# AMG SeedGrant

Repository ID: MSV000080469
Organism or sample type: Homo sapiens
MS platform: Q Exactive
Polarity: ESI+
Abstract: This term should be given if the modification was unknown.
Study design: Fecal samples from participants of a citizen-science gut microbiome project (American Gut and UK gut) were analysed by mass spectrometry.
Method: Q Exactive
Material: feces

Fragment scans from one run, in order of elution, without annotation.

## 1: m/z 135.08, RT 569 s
mass/charge    Abundance
-----------------------------
135.079        999
93.045         954
94.053         789
84.032         97
95.061         36
83.024         28
82.053         22

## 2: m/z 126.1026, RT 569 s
mass/charge    Abundance
-----------------------------
126.103        999
109.076        551
85.076         473
86.084         249
82.066         104
84.081         69
99.092         52
83.061         47
84.056         37
96.081         30
111.055        28
85.040         27
97.076         27
112.063        24

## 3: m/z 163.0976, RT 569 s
mass/charge    Abundance
-----------------------------
123.079        999
163.098        786
82.053         704
122.071        563
81.045         552
140.082        175
136.087        133
98.072         72
95.061         66
146.071        48
121.076        27
97.076         25
99.056         21

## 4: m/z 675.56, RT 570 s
mass/charge    Abundance
-----------------------------
357.278        999
283.263        202
339.268        151
265.252        55
321.257        50
215.180        34
311.273        34
135.117        33
247.241        33
149.132        32
195.138        29
221.153        26
161.132        25
275.201        24

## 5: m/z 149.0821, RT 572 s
mass/charge    Abundance
-----------------------------
108.068        999
149.082        592
122.071        301
107.061        96
140.082        80
85.040         67
121.029        66
81.045         54
132.056        26

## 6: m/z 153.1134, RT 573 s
mass/charge    Abundance
-----------------------------
112.087        999
153.113        445
136.087        288
111.092        221
95.061         156
111.080        124
110.072        114
85.076         86
109.076        29

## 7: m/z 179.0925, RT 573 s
mass/charge    Abundance
-----------------------------
137.082        999
179.093        339
97.040         148
95.061         145
138.102        41
120.056        36
162.102        32
161.082        30
138.066        26
110.072        20

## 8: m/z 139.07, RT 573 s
mass/charge    Abundance
-----------------------------
98.048         999
139.074        114
122.071        100
97.076         46
98.072         32
99.043         31
112.051        27
81.045         22

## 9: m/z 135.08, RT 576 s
mass/charge    Abundance
-----------------------------
93.045         999
135.079        977
94.053         890
84.032         100
95.061         43
83.024         25
82.053         23
81.045         22

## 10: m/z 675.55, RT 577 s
mass/charge    Abundance
-----------------------------
357.278        999
283.263        166
339.267        157
265.251        54
321.257        51
117.091        40
375.289        39
275.200        32
149.132        31
135.117        31
311.272        30
215.179        30
247.241        27

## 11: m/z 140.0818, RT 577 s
mass/charge    Abundance
-----------------------------
140.082        999
98.072         939
99.056         877
122.071        433
116.972        160
123.092        135
97.077         70
99.092         67
82.066         49
100.063        46
123.055        43
111.092        41
81.045         37
81.021         33

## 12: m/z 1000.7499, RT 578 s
mass/charge    Abundance
-----------------------------
255.231        999
227.200        972
1000.749       693
199.169        176
283.262        158
133.086        44
89.060         44

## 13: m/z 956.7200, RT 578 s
mass/charge    Abundance
-----------------------------
227.200        999
255.231        952
956.723        586
199.169        76
283.263        63
89.060         29

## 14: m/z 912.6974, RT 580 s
mass/charge    Abundance
-----------------------------
227.200        999
255.231        978
912.697        679
283.263        62
199.169        50
271.226        27
299.258        23
133.086        21

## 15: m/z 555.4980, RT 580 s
mass/charge    Abundance
-----------------------------
255.232        999
237.221        947
283.263        843
265.252        628
219.211        338
247.242        175
149.133        139
87.044         128
95.086         126
85.102         119
501.466        118
121.101        116
97.102         108
171.138        102

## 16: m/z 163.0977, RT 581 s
mass/charge    Abundance
-----------------------------
123.079        999
82.053         713
163.098        684
81.045         514
122.071        506
140.082        144
136.087        102
98.072         59
95.061         53
146.071        39
97.076         21

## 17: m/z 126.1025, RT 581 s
mass/charge    Abundance
-----------------------------
126.103        999
109.076        564
85.076         469
86.084         281
82.066         118
84.081         65
84.056         62
99.092         61
83.061         53
97.076         30
96.081         28
112.063        26
111.056        24
111.079        23

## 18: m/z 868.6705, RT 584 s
mass/charge    Abundance
-----------------------------
227.200        999
255.231        907
868.671        650
199.169        168
283.263        145
101.060        45
393.373        36
89.060         26
299.257        21

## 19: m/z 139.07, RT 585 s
mass/charge    Abundance
-----------------------------
98.048         999
139.074        126
122.071        117
98.072         44
97.076         41
122.096        34
112.051        33
99.043         31
112.087        22
81.045         21
97.064         21

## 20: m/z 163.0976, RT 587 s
mass/charge    Abundance
-----------------------------
123.079        999
163.098        822
82.053         776
122.071        631
81.045         563
140.082        203
136.087        127
98.072         66
95.060         52
146.071        42
97.076         22
99.056         21

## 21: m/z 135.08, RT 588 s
mass/charge    Abundance
-----------------------------
135.079        999
93.045         874
94.053         756
84.032         88
95.061         36
83.024         26
82.053         26

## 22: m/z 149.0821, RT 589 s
mass/charge    Abundance
-----------------------------
108.068        999
149.082        611
122.071        320
107.061        105
140.081        86
121.028        83
85.040         72
81.045         60
95.061         26
83.061         22
132.056        22

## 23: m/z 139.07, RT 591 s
mass/charge    Abundance
-----------------------------
98.048         999
122.071        106
97.076         42
98.072         38
99.043         28
81.045         28
97.064         22
112.051        21
122.096        21

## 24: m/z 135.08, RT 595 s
mass/charge    Abundance
-----------------------------
135.079        999
93.045         939
94.053         875
84.032         106
95.061         36
83.025         27
82.053         25
108.068        24

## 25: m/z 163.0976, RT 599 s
mass/charge    Abundance
-----------------------------
123.079        999
82.053         779
163.098        718
122.071        510
81.045         506
140.082        168
136.087        110
95.061         67
98.072         58
146.071        41
97.076         22

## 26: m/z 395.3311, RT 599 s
mass/charge    Abundance
-----------------------------
395.330        999
83.086         437
125.132        368
377.319        350
251.179        273
311.236        231
271.204        185
293.226        170
253.195        81
121.100        55
211.148        53
269.190        51
76.038         40

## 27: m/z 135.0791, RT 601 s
mass/charge    Abundance
-----------------------------
135.079        999
93.045         956
94.053         795
84.032         97
95.061         39
83.025         30
82.053         21

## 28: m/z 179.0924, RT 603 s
mass/charge    Abundance
-----------------------------
137.082        999
179.093        338
97.040         143
95.061         131
138.102        51
162.102        40
120.056        32
138.066        30
161.082        26
136.087        22
111.092        22

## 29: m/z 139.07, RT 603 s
mass/charge    Abundance
-----------------------------
98.048         999
139.074        131
122.072        100
97.076         46
98.072         32
122.096        32
99.043         31
112.051        26
97.064         25
81.045         21

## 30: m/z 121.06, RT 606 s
mass/charge    Abundance
-----------------------------
81.045         999
121.064        871

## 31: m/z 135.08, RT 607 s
mass/charge    Abundance
-----------------------------
135.079        999
93.045         966
94.053         825
84.032         109
95.061         35
83.025         24
108.069        24
107.086        20

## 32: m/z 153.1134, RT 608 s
mass/charge    Abundance
-----------------------------
112.087        999
153.113        426
136.087        278
111.092        227
95.061         155
111.080        107
110.071        89
85.076         67
109.076        26

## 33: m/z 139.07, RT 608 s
mass/charge    Abundance
-----------------------------
98.048         999
139.074        127
122.071        105
98.072         38
97.076         36
99.043         30
112.051        25
97.064         25
81.045         23

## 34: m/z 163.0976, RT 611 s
mass/charge    Abundance
-----------------------------
123.079        999
82.053         725
163.098        689
122.071        544
81.045         522
140.082        175
136.087        116
98.072         51
95.061         48
146.071        38
99.056         21

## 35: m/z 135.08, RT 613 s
mass/charge    Abundance
-----------------------------
93.045         999
135.079        984
94.053         902
84.032         109
95.061         38
83.024         21

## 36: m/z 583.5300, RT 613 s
mass/charge    Abundance
-----------------------------
283.263        999
265.252        862
247.242        276
529.495        146
547.504        84
149.132        78
163.147        75
171.138        75
95.086         70
83.086         66
121.101        65
199.169        64
85.102         62
135.117        58

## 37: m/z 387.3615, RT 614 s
mass/charge    Abundance
-----------------------------
369.351        999
387.361        309
135.117        227
243.210        177
147.116        174
161.132        171
109.101        134
95.086         106
175.149        95
215.179        94
121.101        93
189.164        91
149.132        91
201.163        90

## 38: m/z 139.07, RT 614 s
mass/charge    Abundance
-----------------------------
98.048         999
122.071        112
97.076         49
98.072         47
112.051        37
99.043         36
98.097         31

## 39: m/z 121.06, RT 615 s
mass/charge    Abundance
-----------------------------
81.045         999
121.064        902
80.038         35
94.066         34
106.040        29

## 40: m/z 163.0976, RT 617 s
mass/charge    Abundance
-----------------------------
123.079        999
163.098        813
82.053         680
122.071        595
81.045         545
140.082        210
136.087        109
98.072         75
95.061         60
146.071        42
121.076        22

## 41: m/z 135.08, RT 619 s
mass/charge    Abundance
-----------------------------
135.079        999
93.045         899
94.053         836
84.032         115
95.061         36
81.045         23
83.024         22
108.068        21
82.053         19

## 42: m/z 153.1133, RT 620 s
mass/charge    Abundance
-----------------------------
112.087        999
153.113        412
136.087        285
111.092        226
95.061         148
111.080        135
110.072        88
85.076         73
109.076        27

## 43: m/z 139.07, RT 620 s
mass/charge    Abundance
-----------------------------
98.048         999
139.074        105
122.071        98
97.076         43
99.043         39
112.051        32
122.096        29
98.072         29
97.064         20

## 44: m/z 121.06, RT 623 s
mass/charge    Abundance
-----------------------------
81.045         999
121.064        883
94.066         33
80.050         20

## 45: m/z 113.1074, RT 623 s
mass/charge    Abundance
-----------------------------
83.061         999
96.081         931
113.107        571
95.061         48
90.001         46
81.058         39
99.006         36
79.055         30
85.077         26
86.080         24
86.061         24
96.045         24

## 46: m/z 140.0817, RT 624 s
mass/charge    Abundance
-----------------------------
140.082        999
98.072         943
99.056         802
122.071        487
116.972        187
123.092        143
97.076         71
123.055        64
99.092         58
100.063        50
81.021         46
82.066         45
111.092        37
81.045         31

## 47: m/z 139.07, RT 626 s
mass/charge    Abundance
-----------------------------
98.048         999
139.074        121
122.071        111
99.043         50
98.072         42
97.076         41
112.051        35
97.064         28
122.096        26
81.045         23
112.087        20
122.080        20

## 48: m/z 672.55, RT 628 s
mass/charge    Abundance
-----------------------------
357.278        999
339.268        159
355.262        104
375.289        71
373.273        57
321.259        54
311.274        47
117.092        37
215.180        35
309.258        33
261.185        32
221.154        29

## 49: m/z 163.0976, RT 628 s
mass/charge    Abundance
-----------------------------
123.079        999
163.098        790
82.053         741
122.071        595
81.045         513
140.082        174
136.087        144
95.061         61
98.072         57
146.071        50
97.076         25
121.076        22

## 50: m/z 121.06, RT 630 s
mass/charge    Abundance
-----------------------------
81.045         999
121.064        831
106.041        46
80.038         34
94.066         30

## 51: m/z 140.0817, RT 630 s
mass/charge    Abundance
-----------------------------
140.082        999
99.056         923
98.072         915
122.071        451
116.972        204
123.092        136
97.076         78
99.092         61
123.055        60
82.066         43
100.063        37
111.092        35
81.021         25
81.045         25

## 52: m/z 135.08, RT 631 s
mass/charge    Abundance
-----------------------------
135.079        999
93.045         942
94.053         867
84.032         106
95.061         37
83.025         33
108.068        21
82.053         20

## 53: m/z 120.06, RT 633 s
mass/charge    Abundance
-----------------------------
93.045         999
79.030         998
105.070        98
84.962         23

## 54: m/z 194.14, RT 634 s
mass/charge    Abundance
-----------------------------
194.140        999
177.113        865
136.087        860
112.087        595
153.113        526
111.092        407
110.071        333
85.077         308
151.098        217
152.118        119
150.102        118
152.093        109
124.087        86
135.066        63

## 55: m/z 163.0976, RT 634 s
mass/charge    Abundance
-----------------------------
123.079        999
163.098        783
82.053         709
122.071        559
81.045         515
140.082        155
136.087        101
95.061         62
146.071        58
98.072         54
121.076        26
97.077         20

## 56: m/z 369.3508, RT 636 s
mass/charge    Abundance
-----------------------------
369.351        999
161.132        186
147.117        155
135.117        129
95.086         74
109.101        73
175.148        65
81.070         62
149.132        60
243.209        58
257.226        55
287.272        50
123.117        47
83.086         45

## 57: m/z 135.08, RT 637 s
mass/charge    Abundance
-----------------------------
135.079        999
93.045         957
94.053         819
84.032         109
95.061         34
108.068        26
82.053         25
83.024         24
81.045         19

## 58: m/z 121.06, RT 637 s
mass/charge    Abundance
-----------------------------
81.045         999
121.064        793
106.040        35
94.066         30

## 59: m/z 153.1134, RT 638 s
mass/charge    Abundance
-----------------------------
112.087        999
153.113        429
136.087        279
111.092        219
95.061         142
111.080        120
110.071        89
85.077         75
109.076        28

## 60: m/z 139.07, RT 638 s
mass/charge    Abundance
-----------------------------
98.048         999
139.074        118
122.071        97
97.077         34
98.072         30
99.043         28
116.972        21
97.064         21
